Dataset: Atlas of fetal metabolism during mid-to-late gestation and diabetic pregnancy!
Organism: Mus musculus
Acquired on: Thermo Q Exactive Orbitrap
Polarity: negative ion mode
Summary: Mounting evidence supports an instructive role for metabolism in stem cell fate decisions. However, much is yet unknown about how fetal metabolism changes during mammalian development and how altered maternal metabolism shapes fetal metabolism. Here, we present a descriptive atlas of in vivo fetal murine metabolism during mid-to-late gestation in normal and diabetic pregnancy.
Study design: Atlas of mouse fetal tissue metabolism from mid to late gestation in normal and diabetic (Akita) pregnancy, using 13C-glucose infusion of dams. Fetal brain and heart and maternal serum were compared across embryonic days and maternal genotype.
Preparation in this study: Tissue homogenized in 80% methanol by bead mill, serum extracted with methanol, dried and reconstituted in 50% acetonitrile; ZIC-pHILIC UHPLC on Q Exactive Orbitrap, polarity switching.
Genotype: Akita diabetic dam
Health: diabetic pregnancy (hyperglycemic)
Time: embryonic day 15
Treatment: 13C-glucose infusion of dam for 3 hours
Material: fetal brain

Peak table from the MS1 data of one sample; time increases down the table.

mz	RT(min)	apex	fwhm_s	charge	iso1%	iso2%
189.0536	4.12	2.1e5	26	-	-	-
408.1378	4.12	2.0e5	25	1	24	-
92.0425	4.12	1.6e5	29	-	-	-
404.1277	4.12	1.2e5	22	1	20	-
224.0210	4.12	1.1e5	35	-	-	-
350.1065	4.12	1.0e5	42	-	-	-
94.0366	4.12	9.7e4	32	-	-	-
201.0553	4.12	8.4e4	32	-	-	-
265.0420	4.12	8.2e4	29	-	-	-
454.1461	4.12	4.9e4	26	-	-	-
394.0892	4.12	4.2e4	51	-	-	-
435.0855	4.12	4.0e4	29	-	-	-
193.0599	4.12	3.7e4	29	-	-	-
440.0942	4.12	3.2e4	25	-	-	-
437.0639	4.12	2.9e4	19	-	-	-
366.9601	4.12	2.4e4	19	-	-	-
103.0267	4.12	2.4e4	76	-	-	-
114.0222	4.12	2.4e4	26	-	-	-
236.1716	4.12	1.8e4	162	-	-	-
199.0359	4.12	1.5e4	22	-	-	-
71.0120	4.17	1.4e5	62	-	-	-
270.9734	4.17	1.1e5	29	-	-	-
234.0962	4.17	7.5e4	35	-	-	-
328.0426	4.17	6.9e4	39	-	-	-
341.0769	4.17	6.7e4	26	-	-	-
462.1693	4.17	6.5e4	29	-	-	-
179.0539	4.17	5.8e4	36	-	-	-
92.0379	4.17	5.4e4	29	-	-	-
133.0293	4.17	5.2e4	32	-	-	-
333.0911	4.17	4.5e4	23	-	-	-
224.0807	4.17	3.2e4	194	-	-	-
216.0539	4.17	2.3e4	26	-	-	-
233.0816	4.22	7.2e4	23	-	-	-
287.9874	4.22	6.2e4	26	-	-	-
390.1121	4.22	5.2e4	23	-	-	-
239.0378	4.22	4.7e4	26	-	-	-
145.0120	4.22	3.7e4	42	-	-	-
110.0339	4.22	3.6e4	45	-	-	-
215.0451	4.22	3.4e4	140	-	-	-
148.0593	4.22	3.3e4	33	-	-	-
